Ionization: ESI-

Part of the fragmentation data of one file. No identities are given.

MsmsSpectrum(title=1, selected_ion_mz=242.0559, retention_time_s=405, mz=[224.0284, 225.0247, 226.0251, 242.0561], intensity=[10, 9, 100, 5])

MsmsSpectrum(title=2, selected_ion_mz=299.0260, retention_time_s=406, mz=[59.0139, 92.9281, 150.9890, 174.9925, 208.9763, 217.0031, 266.9638, 282.9952, 299.0265], intensity=[8, 2, 4, 5, 2, 35, 3, 40, 100])

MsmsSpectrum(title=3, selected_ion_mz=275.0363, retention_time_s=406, mz=[59.0139, 92.9281, 116.9286, 141.0170, 150.9484, 158.9878, 192.9586, 195.0663, 214.9936, 226.9939, 229.1216, 231.1378, 232.9251, 234.9825, 234.9994, 249.1474, 254.9875, 255.0057], intensity=[15, 22, 16, 9, 6, 13, 100, 34, 9, 7, 13, 10, 7, 12, 12, 13, 53, 20])

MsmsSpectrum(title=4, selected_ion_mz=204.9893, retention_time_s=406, mz=[68.9958, 154.9926, 156.9908, 160.9568, 161.0609, 161.0974, 162.8935, 164.9969, 185.0023, 204.9895], intensity=[3, 3, 1, 4, 1, 1, 32, 5, 7, 100])

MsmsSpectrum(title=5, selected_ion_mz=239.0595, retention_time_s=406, mz=[91.0221, 223.0283, 239.0597], intensity=[4, 100, 4])

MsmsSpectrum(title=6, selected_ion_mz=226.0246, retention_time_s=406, mz=[61.9884, 96.9603, 146.0609, 209.9760, 226.0252], intensity=[1, 1, 1, 1, 100])

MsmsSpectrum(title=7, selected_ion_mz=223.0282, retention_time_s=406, mz=[74.9909, 223.0284], intensity=[1, 100])

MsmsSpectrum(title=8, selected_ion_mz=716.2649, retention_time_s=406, mz=[78.9591, 122.0012, 140.0120, 141.0172, 255.2334, 284.0537, 306.9962, 365.0810, 396.0580, 405.0634, 427.0872, 471.0028, 526.6400, 573.7372, 654.7621, 655.2621, 685.7394, 716.2653], intensity=[29, 4, 11, 4, 2, 3, 4, 5, 4, 9, 6, 2, 3, 3, 10, 3, 7, 100])

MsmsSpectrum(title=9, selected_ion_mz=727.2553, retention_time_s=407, mz=[59.0138, 64.9068, 78.9592, 116.9729, 140.0119, 141.0172, 144.0553, 157.9104, 264.7462, 267.0638, 316.9467, 386.3878, 568.6087, 577.6205, 599.1371, 608.1409, 696.7266, 727.2556], intensity=[5, 3, 6, 4, 6, 8, 3, 4, 3, 4, 5, 4, 7, 4, 12, 11, 4, 100])

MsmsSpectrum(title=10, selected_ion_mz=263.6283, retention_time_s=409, mz=[74.0248, 96.9601, 181.0540], intensity=[100, 13, 5])

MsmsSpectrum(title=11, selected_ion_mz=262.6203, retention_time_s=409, mz=[74.0248, 96.9602, 181.0541, 219.1386, 222.9981, 237.1472, 242.9878, 243.0055], intensity=[100, 29, 44, 5, 4, 4, 9, 6])

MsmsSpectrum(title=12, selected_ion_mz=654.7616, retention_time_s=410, mz=[59.0140, 89.8732, 140.0119, 141.0169, 244.1144, 255.2331, 466.2541, 526.6414, 535.6451, 596.6591, 654.7600], intensity=[4, 4, 6, 11, 4, 8, 6, 9, 9, 5, 100])

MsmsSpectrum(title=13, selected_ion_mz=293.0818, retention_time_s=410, mz=[59.0139, 78.9591, 96.9602, 96.9698, 181.0542, 211.1340, 213.0558, 221.1545, 232.9245, 233.0027, 244.9840, 249.1864, 252.9906, 272.9800, 272.9966, 273.0163, 274.8810, 278.0586], intensity=[12, 100, 9, 5, 6, 19, 50, 5, 6, 5, 5, 8, 7, 9, 9, 5, 16, 5])

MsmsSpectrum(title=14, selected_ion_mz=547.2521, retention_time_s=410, mz=[75.0089, 218.9766, 300.9793, 465.2495, 497.3082, 547.2531], intensity=[5, 5, 7, 100, 6, 21])

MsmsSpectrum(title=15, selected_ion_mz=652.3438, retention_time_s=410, mz=[59.0138, 116.9727, 118.9695, 141.0169, 210.9482, 240.9631, 242.9608, 257.3000, 324.9636, 496.3059, 509.7673], intensity=[44, 11, 8, 100, 4, 4, 7, 5, 6, 9, 4])

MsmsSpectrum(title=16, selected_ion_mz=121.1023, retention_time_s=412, mz=[61.9883, 93.0347], intensity=[100, 31])

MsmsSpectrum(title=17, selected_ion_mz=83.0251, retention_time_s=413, mz=[68.0016, 83.0250], intensity=[1, 100])

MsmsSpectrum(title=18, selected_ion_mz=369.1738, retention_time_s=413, mz=[96.9602, 369.1743], intensity=[13, 100])

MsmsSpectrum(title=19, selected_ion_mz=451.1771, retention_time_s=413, mz=[96.9602, 369.1742, 451.1769], intensity=[8, 100, 6])

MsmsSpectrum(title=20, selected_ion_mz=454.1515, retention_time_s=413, mz=[61.9884, 96.9602, 369.1743, 454.1520], intensity=[14, 10, 100, 48])

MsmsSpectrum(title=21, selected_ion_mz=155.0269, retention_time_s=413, mz=[59.0139, 155.0270], intensity=[58, 100])

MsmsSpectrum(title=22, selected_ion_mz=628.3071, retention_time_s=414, mz=[74.0248, 141.0171, 218.9764, 300.9789, 382.9821, 464.3015, 468.2729, 486.2833, 546.3044, 628.3070], intensity=[4, 5, 4, 6, 6, 100, 9, 29, 41, 9])

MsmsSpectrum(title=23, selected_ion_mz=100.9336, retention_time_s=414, mz=[99.9259, 100.9336], intensity=[1, 100])

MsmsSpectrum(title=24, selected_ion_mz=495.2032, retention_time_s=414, mz=[96.9601, 413.2005, 495.2038], intensity=[8, 100, 10])

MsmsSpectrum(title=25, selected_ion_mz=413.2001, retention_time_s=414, mz=[96.9602, 413.2006], intensity=[9, 100])

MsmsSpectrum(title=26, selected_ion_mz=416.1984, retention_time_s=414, mz=[59.9175, 81.0312, 96.9600, 98.9560, 176.9876, 252.9697, 334.8465, 416.2002], intensity=[1, 1, 3, 10, 1, 2, 1, 100])

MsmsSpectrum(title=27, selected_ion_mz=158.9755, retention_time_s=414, mz=[100.9336, 115.9208, 158.9757], intensity=[100, 6, 7])

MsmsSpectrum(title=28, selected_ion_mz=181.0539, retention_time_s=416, mz=[96.9601, 181.0540], intensity=[52, 100])

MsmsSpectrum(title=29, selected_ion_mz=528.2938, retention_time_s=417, mz=[74.0247, 96.9601, 116.9726, 446.2914, 448.3071, 468.2714, 528.3013], intensity=[11, 5, 8, 100, 6, 5, 35])

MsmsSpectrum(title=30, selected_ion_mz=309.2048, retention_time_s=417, mz=[143.1078, 209.1548, 309.2048], intensity=[100, 4, 27])

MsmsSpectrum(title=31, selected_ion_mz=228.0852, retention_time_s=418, mz=[61.9884, 148.0850, 184.1425, 228.0856], intensity=[100, 13, 4, 6])

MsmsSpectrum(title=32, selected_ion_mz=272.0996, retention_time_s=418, mz=[74.0248, 75.0089, 85.0295, 96.9603, 104.9725, 107.0605, 119.0694, 231.0513, 272.0998], intensity=[37, 32, 14, 27, 10, 11, 11, 27, 100])

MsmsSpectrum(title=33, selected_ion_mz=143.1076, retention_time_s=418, mz=[143.1077], intensity=[100])

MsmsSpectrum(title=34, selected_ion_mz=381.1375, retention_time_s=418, mz=[59.0139, 92.9282, 96.9602, 174.9931, 217.0030, 299.0069, 381.1390], intensity=[11, 4, 28, 5, 100, 5, 88])

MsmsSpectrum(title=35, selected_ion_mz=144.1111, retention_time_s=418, mz=[61.9884, 144.1112], intensity=[75, 100])

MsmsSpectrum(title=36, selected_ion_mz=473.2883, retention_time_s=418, mz=[59.0139, 143.1079, 225.1110, 309.2048, 391.2856, 473.2884], intensity=[4, 10, 7, 5, 90, 100])

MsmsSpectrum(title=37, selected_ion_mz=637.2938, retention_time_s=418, mz=[59.0139, 66.0503, 134.1125, 141.0172, 164.1998, 168.1492, 243.0936, 391.2853, 440.0654, 473.2863, 541.1371], intensity=[36, 24, 25, 62, 23, 24, 24, 69, 27, 100, 25])

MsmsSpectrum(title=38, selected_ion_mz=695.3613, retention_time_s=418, mz=[116.9724, 143.1078, 154.9962, 201.0669, 449.2459, 613.3586, 635.3398, 695.3636], intensity=[7, 4, 8, 5, 7, 100, 31, 6])

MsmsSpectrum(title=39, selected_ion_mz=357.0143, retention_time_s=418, mz=[59.0139, 89.0430, 121.0296, 192.9586, 217.0030, 266.9642, 274.9177, 275.1272, 282.9954, 296.9792, 296.9972, 299.0260, 316.9847, 336.9913, 337.0117, 339.1001, 340.9823, 357.0142], intensity=[1, 1, 1, 5, 1, 3, 1, 1, 2, 1, 1, 2, 1, 1, 1, 1, 3, 100])

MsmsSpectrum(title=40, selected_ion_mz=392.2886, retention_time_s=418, mz=[79.9575, 164.1078, 195.0658, 196.0697, 228.0098, 293.1355, 312.1587, 392.2890], intensity=[1, 1, 1, 1, 1, 1, 1, 100])

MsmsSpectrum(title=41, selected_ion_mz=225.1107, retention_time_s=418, mz=[59.0139, 143.1079, 225.1110], intensity=[7, 100, 11])

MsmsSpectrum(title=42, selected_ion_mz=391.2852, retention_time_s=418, mz=[143.1079, 391.2856], intensity=[1, 100])

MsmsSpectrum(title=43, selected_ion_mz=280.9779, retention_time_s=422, mz=[59.0138, 75.0089, 96.9603, 116.9726, 141.0169, 178.9255, 198.9313, 199.1341, 201.0561, 221.0674, 232.9839, 240.9895, 260.9791, 260.9962, 261.0150, 263.1656], intensity=[9, 4, 6, 100, 4, 5, 13, 7, 5, 6, 5, 21, 11, 21, 5, 9])

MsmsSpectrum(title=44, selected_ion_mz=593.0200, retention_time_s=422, mz=[59.0138, 101.0021, 141.0170, 183.0051, 223.0204, 265.0082, 347.0111, 429.0140], intensity=[10, 12, 100, 57, 9, 49, 49, 6])

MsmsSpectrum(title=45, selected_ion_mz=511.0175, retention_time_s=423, mz=[59.0139, 101.0021, 141.0170, 183.0051, 223.0196, 265.0082, 347.0113], intensity=[16, 17, 100, 60, 8, 48, 25])

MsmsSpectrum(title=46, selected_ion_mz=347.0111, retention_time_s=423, mz=[59.0139, 101.0021, 141.0170, 183.0051, 265.0082, 306.9808], intensity=[32, 36, 100, 48, 11, 5])

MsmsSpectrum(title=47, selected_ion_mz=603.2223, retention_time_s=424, mz=[82.9345, 92.9280, 217.0034, 239.1192, 285.1235, 307.1065, 319.1066, 513.7675, 515.2419, 559.2321, 603.2214], intensity=[4, 6, 4, 12, 6, 100, 12, 4, 7, 34, 36])

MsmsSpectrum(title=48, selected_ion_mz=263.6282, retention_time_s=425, mz=[74.0248, 96.9602], intensity=[100, 11])

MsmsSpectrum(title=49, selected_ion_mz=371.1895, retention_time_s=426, mz=[96.9602, 371.1900], intensity=[1, 100])

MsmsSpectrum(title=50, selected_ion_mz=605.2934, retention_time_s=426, mz=[94.9249, 116.9725, 245.2738, 276.9336, 276.9633, 291.7072, 312.8764, 348.0172, 350.9237, 358.8374, 358.8904, 358.9389, 489.9780, 512.7145, 520.3738, 605.2902], intensity=[3, 3, 3, 6, 3, 3, 3, 3, 3, 3, 4, 5, 3, 3, 3, 100])

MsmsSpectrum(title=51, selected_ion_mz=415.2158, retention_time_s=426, mz=[96.9602, 415.2163], intensity=[3, 100])

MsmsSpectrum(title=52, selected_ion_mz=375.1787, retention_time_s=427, mz=[71.0139, 220.1469, 221.1548, 236.1055, 293.1758, 375.1793], intensity=[9, 15, 72, 100, 59, 21])

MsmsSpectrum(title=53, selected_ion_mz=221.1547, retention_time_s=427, mz=[59.0139, 154.9927, 221.1547], intensity=[1, 1, 100])

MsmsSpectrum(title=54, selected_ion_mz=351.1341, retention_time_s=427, mz=[71.0140, 170.9875, 220.1468, 221.1549, 223.0954, 233.1159, 236.1055, 247.0003, 275.1657, 278.1060, 290.9866, 293.1759, 310.9745, 310.9936, 330.9814, 331.0001, 333.1242, 351.1348], intensity=[10, 10, 19, 75, 15, 22, 100, 10, 8, 11, 16, 30, 8, 12, 13, 11, 8, 81])

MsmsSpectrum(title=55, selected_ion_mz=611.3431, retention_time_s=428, mz=[67.9278, 75.0089, 116.9724, 118.9696, 141.0167, 158.9606, 164.8371, 181.0536, 190.8322, 232.2752, 240.9637, 282.9511, 322.7612, 356.8509, 500.9733, 518.9366, 611.3413], intensity=[4, 4, 12, 3, 5, 2, 2, 4, 2, 2, 4, 9, 2, 2, 2, 2, 100])

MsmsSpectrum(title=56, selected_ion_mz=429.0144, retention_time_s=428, mz=[59.0139, 96.9602, 101.0021, 141.0171, 183.0052, 223.0200, 265.0083, 347.0118], intensity=[23, 9, 25, 100, 59, 8, 39, 8])

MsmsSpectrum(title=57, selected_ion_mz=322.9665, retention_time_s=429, mz=[59.0139, 76.9576, 116.9725, 141.0171, 158.9607, 198.9991, 216.9896, 219.0049, 240.9641, 254.9866, 282.9812, 283.0002, 294.9951, 302.9867, 303.0070], intensity=[7, 14, 100, 5, 22, 4, 6, 6, 9, 4, 16, 7, 4, 7, 6])

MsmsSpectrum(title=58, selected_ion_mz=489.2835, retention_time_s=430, mz=[118.9696, 407.2805, 429.2624, 489.2827], intensity=[5, 100, 11, 70])

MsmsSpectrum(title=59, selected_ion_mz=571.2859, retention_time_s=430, mz=[116.9729, 118.9696, 141.0169, 160.9577, 242.9608, 324.9647, 407.2808, 429.2623, 489.2830, 571.2811], intensity=[5, 14, 9, 6, 7, 13, 44, 9, 100, 14])

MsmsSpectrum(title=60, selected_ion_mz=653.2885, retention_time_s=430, mz=[64.0713, 76.9215, 116.9726, 118.9695, 141.0174, 190.8939, 219.9690, 223.9369, 242.9610, 282.9506, 286.0230, 324.9638, 407.2800, 429.2635, 489.2831, 571.2866, 595.2185], intensity=[6, 8, 11, 13, 15, 6, 5, 6, 11, 6, 6, 10, 46, 13, 100, 9, 6])

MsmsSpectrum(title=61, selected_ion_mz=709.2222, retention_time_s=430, mz=[62.8927, 92.9281, 116.9724, 171.1781, 217.0029, 222.2286, 275.1160, 307.1062, 319.1057, 320.3286, 346.0253, 450.0650, 627.2188, 649.2000, 659.5112], intensity=[7, 9, 14, 7, 11, 8, 20, 53, 59, 9, 10, 8, 13, 100, 14])

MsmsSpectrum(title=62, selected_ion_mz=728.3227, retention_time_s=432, mz=[279.2330, 367.1586, 646.3206], intensity=[12, 7, 100])

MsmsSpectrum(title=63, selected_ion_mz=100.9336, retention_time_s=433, mz=[99.9260, 100.9336], intensity=[1, 100])

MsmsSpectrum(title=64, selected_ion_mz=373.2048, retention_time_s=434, mz=[223.0291, 225.0079, 228.9893, 248.9955, 266.9867, 269.0015, 291.1579, 312.9913, 332.9763, 332.9991, 352.9821, 353.0051, 357.0140, 358.9936, 373.2056], intensity=[3, 19, 4, 9, 3, 5, 4, 2, 7, 2, 2, 2, 51, 3, 100])

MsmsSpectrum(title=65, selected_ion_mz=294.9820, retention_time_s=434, mz=[59.0138, 78.9591, 96.9697, 213.1496, 215.0715, 228.9891, 230.9860, 234.9842, 234.9994, 251.1657, 254.9867, 255.0056, 266.9860, 274.9934, 275.0118, 276.8784, 277.1810, 294.9816], intensity=[27, 100, 36, 54, 14, 5, 44, 7, 8, 5, 33, 16, 10, 18, 11, 6, 19, 33])

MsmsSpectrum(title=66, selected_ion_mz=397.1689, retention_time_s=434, mz=[96.9602, 356.9767, 397.1693], intensity=[21, 1, 100])

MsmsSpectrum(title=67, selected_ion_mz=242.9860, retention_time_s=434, mz=[59.0138, 79.9575, 92.9959, 101.0475, 118.9693, 161.0107, 162.9538, 163.0766, 181.1600, 182.9880, 185.1181, 199.1705, 202.9929, 222.9827, 222.9989, 242.9864], intensity=[8, 3, 9, 1, 1, 4, 6, 8, 18, 2, 2, 5, 6, 4, 13, 100])

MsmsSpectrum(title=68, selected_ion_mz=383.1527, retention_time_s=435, mz=[94.9252, 96.9603, 98.1218, 136.9732, 218.9767, 238.9943, 258.9999, 279.0063, 283.0009, 298.9919, 300.9210, 302.9875, 322.9933, 342.9807, 343.0207, 362.9865, 383.1539], intensity=[1, 4, 1, 2, 2, 2, 2, 1, 1, 1, 1, 2, 2, 2, 2, 1, 100])

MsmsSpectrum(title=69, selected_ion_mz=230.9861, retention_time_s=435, mz=[57.0225, 59.0139, 64.0636, 68.9958, 79.9574, 80.9654, 96.9603, 156.8948, 167.1467, 172.9584, 182.9877, 188.1699, 190.9928, 198.9055, 210.9825, 210.9989, 230.9864], intensity=[2, 3, 2, 8, 9, 4, 7, 3, 2, 3, 3, 2, 7, 3, 5, 17, 100])

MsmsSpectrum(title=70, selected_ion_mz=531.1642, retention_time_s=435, mz=[96.9601, 367.1585, 449.1619], intensity=[5, 100, 18])

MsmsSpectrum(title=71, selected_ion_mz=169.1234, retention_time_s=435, mz=[169.1234], intensity=[100])

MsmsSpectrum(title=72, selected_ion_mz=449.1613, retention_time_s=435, mz=[96.9602, 367.1586, 449.1621], intensity=[11, 100, 6])

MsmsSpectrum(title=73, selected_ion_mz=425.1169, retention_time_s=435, mz=[96.9602, 367.1586, 425.1174], intensity=[10, 100, 42])

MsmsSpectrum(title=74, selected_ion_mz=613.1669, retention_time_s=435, mz=[96.9602, 367.1585, 449.1619], intensity=[4, 100, 24])
